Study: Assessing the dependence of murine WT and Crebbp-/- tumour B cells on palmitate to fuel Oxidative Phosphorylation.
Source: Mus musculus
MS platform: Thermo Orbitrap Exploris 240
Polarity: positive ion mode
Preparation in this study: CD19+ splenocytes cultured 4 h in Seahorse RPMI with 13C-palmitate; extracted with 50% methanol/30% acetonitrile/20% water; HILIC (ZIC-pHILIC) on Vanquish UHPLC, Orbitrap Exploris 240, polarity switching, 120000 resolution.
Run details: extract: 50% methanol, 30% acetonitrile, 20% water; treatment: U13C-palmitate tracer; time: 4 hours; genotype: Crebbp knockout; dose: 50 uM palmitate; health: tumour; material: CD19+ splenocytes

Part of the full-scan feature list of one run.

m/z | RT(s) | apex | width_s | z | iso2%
103.087 | 425 | 7.5e5 | 4 | - | -
98.071 | 425 | 7.1e5 | 4 | - | -
101.071 | 425 | 1.5e5 | 7 | - | -
183.102 | 425 | 8.1e4 | 93 | - | -
212.054 | 425 | 7.0e4 | 14 | - | -
256.059 | 425 | 5.5e4 | 20 | - | -
388.342 | 425 | 5.4e4 | 63 | - | -
194.085 | 426 | 1.2e6 | 9 | - | -
225.185 | 426 | 5.7e4 | 35 | - | -
486.281 | 427 | 1.7e5 | 31 | - | -
331.202 | 427 | 7.2e4 | 23 | - | -
198.160 | 427 | 7.0e4 | 20 | - | -
657.256 | 427 | 6.9e4 | 28 | - | -
406.189 | 427 | 5.9e4 | 25 | - | -
225.123 | 427 | 5.4e4 | 63 | - | -
95.061 | 428 | 8.8e5 | 5 | - | -
664.117 | 428 | 1.0e5 | 25 | - | -
617.220 | 428 | 6.6e4 | 21 | - | -
208.133 | 428 | 6.5e4 | 70 | - | -
102.055 | 429 | 1.1e6 | 5 | - | -
190.107 | 429 | 4.6e5 | 9 | - | -
263.074 | 429 | 3.2e5 | 16 | 1 | -
446.169 | 429 | 2.8e5 | 27 | 1 | -
241.155 | 429 | 2.8e5 | 496 | - | -
224.128 | 429 | 1.1e5 | 73 | - | -
212.052 | 429 | 1.0e5 | 10 | - | -
353.123 | 429 | 7.9e4 | 10 | - | -
382.201 | 430 | 3.9e5 | 33 | - | -
656.253 | 430 | 2.0e5 | 28 | - | -
331.153 | 430 | 2.0e5 | 9 | 1 | -
578.274 | 430 | 1.5e5 | 39 | 1 | -
550.709 | 430 | 8.1e4 | 24 | - | -
216.066 | 430 | 7.8e4 | 16 | - | -
502.276 | 430 | 7.1e4 | 12 | - | -
189.123 | 430 | 6.1e4 | 16 | - | -
472.181 | 430 | 5.9e4 | 6 | - | -
328.624 | 430 | 5.8e4 | 20 | - | -
339.621 | 431 | 3.0e5 | 30 | - | -
447.161 | 431 | 1.7e5 | 30 | - | -
474.162 | 431 | 1.7e5 | 14 | - | -
241.130 | 431 | 1.6e5 | 7 | - | -
89.051 | 431 | 1.1e5 | 14 | - | -
251.054 | 431 | 9.9e4 | 11 | - | -
564.210 | 431 | 7.2e4 | 11 | - | -
518.114 | 431 | 6.4e4 | 16 | - | -
332.075 | 431 | 6.4e4 | 10 | - | -
405.173 | 431 | 5.3e4 | 26 | - | -
369.100 | 431 | 5.3e4 | 11 | - | -
74.060 | 432 | 7.7e5 | 9 | - | -
212.089 | 432 | 6.5e5 | 17 | - | -
375.117 | 432 | 1.5e5 | 8 | - | -
164.029 | 432 | 1.5e5 | 10 | - | -
87.044 | 432 | 1.1e5 | 15 | - | -
136.062 | 432 | 8.4e4 | 27 | - | -
298.097 | 432 | 7.1e4 | 62 | - | -
317.154 | 432 | 6.4e4 | 28 | - | -
290.072 | 432 | 5.7e4 | 15 | - | -
84.045 | 432 | 5.6e4 | 14 | - | -
236.128 | 432 | 5.4e4 | 69 | - | -
103.058 | 432 | 5.3e4 | 10 | - | -
193.095 | 433 | 2.0e5 | 14 | - | -
461.139 | 433 | 1.2e5 | 18 | - | -
383.205 | 433 | 8.3e4 | 23 | - | -
290.598 | 433 | 6.2e4 | 6 | - | -
256.166 | 433 | 5.7e4 | 9 | - | -
158.081 | 433 | 5.4e4 | 39 | - | -
126.055 | 433 | 5.4e4 | 23 | - | -
312.326 | 433 | 5.3e4 | 36 | - | -
250.051 | 434 | 8.9e5 | 21 | - | -
88.076 | 434 | 2.0e5 | 60 | - | -
246.134 | 434 | 9.1e4 | 44 | - | -
416.028 | 434 | 8.7e4 | 32 | - | -
439.211 | 434 | 8.4e4 | 32 | - | -
252.049 | 434 | 7.6e4 | 12 | - | -
360.181 | 434 | 7.1e4 | 9 | - | -
397.184 | 434 | 6.9e4 | 16 | - | -
236.150 | 434 | 6.7e4 | 13 | - | -
235.077 | 434 | 6.7e4 | 15 | - | -
172.097 | 434 | 5.8e4 | 42 | - | -
405.200 | 435 | 3.2e5 | 29 | 1 | -
336.612 | 435 | 7.5e4 | 13 | - | -
203.052 | 435 | 6.8e4 | 12 | - | -
280.092 | 435 | 6.5e4 | 9 | - | -
276.192 | 436 | 3.6e5 | 8 | 1 | -
487.280 | 436 | 1.1e5 | 10 | - | -
176.092 | 437 | 1.0e5 | 32 | - | -
370.234 | 437 | 9.7e4 | 58 | - | -
261.121 | 437 | 8.2e4 | 31 | - | -
142.086 | 437 | 6.8e4 | 69 | - | -
96.064 | 437 | 6.2e4 | 45 | - | -
187.108 | 438 | 1.2e5 | 60 | - | -
596.077 | 438 | 8.1e4 | 9 | - | -
574.095 | 438 | 6.5e5 | 8 | 1 | -
105.074 | 438 | 3.6e5 | 34 | - | -
570.180 | 438 | 3.1e5 | 5 | 1 | 14
191.103 | 438 | 1.8e5 | 7 | - | -
381.074 | 438 | 1.1e5 | 6 | - | -
785.183 | 438 | 9.0e4 | 7 | - | -
506.089 | 438 | 6.8e4 | 4 | - | -
148.124 | 439 | 9.2e5 | 6 | - | -
169.986 | 439 | 2.3e5 | 6 | - | -
349.118 | 439 | 1.9e5 | 34 | - | -
359.092 | 439 | 1.4e5 | 6 | - | -
401.214 | 439 | 8.1e4 | 16 | - | -
162.076 | 439 | 7.6e4 | 27 | - | -
484.106 | 440 | 6.2e5 | 6 | - | -
810.133 | 440 | 1.1e5 | 9 | - | -
388.197 | 440 | 6.7e4 | 42 | - | -
92.071 | 440 | 5.9e4 | 39 | - | -
673.212 | 440 | 5.7e4 | 5 | - | -
194.102 | 441 | 2.8e5 | 12 | - | -
462.125 | 441 | 2.1e5 | 17 | - | -
734.136 | 441 | 2.0e5 | 6 | - | -
609.122 | 441 | 1.4e5 | 6 | - | -
430.072 | 441 | 9.1e4 | 4 | - | -
398.033 | 442 | 5.9e5 | 16 | - | -
587.139 | 442 | 3.7e5 | 15 | 1 | -
712.154 | 442 | 2.7e5 | 11 | 1 | -
127.020 | 442 | 7.9e4 | 11 | - | -
860.152 | 442 | 7.9e4 | 5 | - | -
628.591 | 442 | 7.4e4 | 5 | - | -
837.169 | 442 | 6.1e4 | 13 | - | -
156.077 | 443 | 5.1e5 | 5 | - | -
122.097 | 443 | 4.1e5 | 217 | - | -
174.087 | 443 | 2.8e5 | 18 | - | -
514.276 | 443 | 1.3e5 | 10 | - | -
215.103 | 443 | 1.1e5 | 20 | - | -
338.342 | 443 | 5.8e4 | 38 | - | -
479.115 | 443 | 5.3e4 | 13 | - | -
132.067 | 444 | 7.4e5 | 4 | - | -
132.062 | 444 | 2.2e5 | 5 | - | -
247.140 | 444 | 2.0e5 | 9 | - | -
132.060 | 444 | 1.2e5 | 8 | - | -
167.048 | 444 | 9.2e4 | 9 | - | -
332.149 | 444 | 7.1e4 | 51 | - | -
370.198 | 444 | 6.0e4 | 5 | - | -
226.159 | 444 | 5.3e4 | 9 | - | -
376.051 | 445 | 1.0e6 | 9 | 1 | 14
150.128 | 445 | 3.1e5 | 220 | - | -
114.055 | 445 | 2.6e5 | 10 | - | -
876.110 | 445 | 2.3e5 | 7 | 1 | 30
257.080 | 445 | 1.9e5 | 10 | - | -
593.183 | 445 | 1.2e5 | 11 | - | -
710.570 | 445 | 1.2e5 | 7 | - | -
210.043 | 445 | 1.0e5 | 14 | - | -
697.101 | 445 | 8.5e4 | 6 | - | -
770.600 | 445 | 8.0e4 | 5 | - | -
650.059 | 445 | 6.4e4 | 8 | - | -
637.072 | 445 | 6.4e4 | 10 | - | -
270.148 | 445 | 5.9e4 | 5 | - | -
700.576 | 445 | 5.6e4 | 5 | - | -
765.609 | 445 | 5.3e4 | 5 | 2 | -
703.599 | 445 | 5.3e4 | 6 | - | -
507.110 | 446 | 5.6e5 | 9 | 1 | 12
143.049 | 446 | 4.6e5 | 10 | - | -
518.093 | 446 | 3.0e5 | 8 | - | -
757.139 | 446 | 2.8e5 | 7 | 1 | -
751.096 | 446 | 2.6e5 | 9 | 1 | 39
133.063 | 446 | 2.2e5 | 8 | - | -
325.143 | 446 | 1.5e5 | 9 | - | -
387.036 | 446 | 1.5e5 | 11 | - | -
337.110 | 446 | 1.4e5 | 18 | - | -
768.122 | 446 | 1.2e5 | 5 | - | -
212.110 | 446 | 1.1e5 | 20 | - | -
393.078 | 446 | 9.4e4 | 5 | - | -
718.198 | 446 | 9.2e4 | 12 | - | -
245.150 | 446 | 9.0e4 | 18 | - | -
893.138 | 446 | 8.9e4 | 5 | - | -
192.159 | 446 | 6.0e4 | 18 | - | -
216.123 | 446 | 5.7e4 | 32 | - | -
854.196 | 446 | 5.5e4 | 7 | - | -
632.124 | 447 | 4.2e5 | 7 | 1 | 17
127.021 | 447 | 1.8e5 | 6 | - | -
882.154 | 447 | 1.8e5 | 7 | - | -
765.108 | 447 | 1.4e5 | 7 | 1 | -
108.011 | 447 | 1.4e5 | 8 | - | -
525.044 | 447 | 1.0e5 | 11 | - | -
643.108 | 447 | 9.4e4 | 6 | - | -
585.555 | 447 | 9.3e4 | 11 | - | -
890.123 | 447 | 9.3e4 | 5 | - | -
524.051 | 447 | 6.6e4 | 7 | - | -
119.070 | 447 | 6.6e4 | 6 | - | -
843.212 | 447 | 5.7e4 | 10 | - | -
212.089 | 448 | 6.2e5 | 31 | - | -
92.062 | 448 | 3.2e5 | 5 | - | -
648.063 | 448 | 2.5e5 | 12 | - | -
133.073 | 448 | 1.9e5 | 3 | - | -
711.568 | 448 | 8.4e4 | 9 | - | -
279.159 | 448 | 6.9e4 | 57 | - | -
779.121 | 448 | 6.8e4 | 12 | - | -
523.036 | 448 | 5.6e4 | 15 | - | -
283.227 | 448 | 5.6e4 | 60 | - | -
227.139 | 448 | 5.3e4 | 57 | - | -
773.078 | 449 | 7.3e5 | 13 | 1 | 31
146.980 | 449 | 9.3e4 | 18 | - | -
714.150 | 449 | 8.8e4 | 11 | - | -
898.092 | 449 | 8.7e4 | 7 | - | -
589.135 | 449 | 6.4e4 | 14 | - | -
422.184 | 449 | 6.0e4 | 18 | - | -
212.088 | 449 | 7.6e5 | 18 | - | -
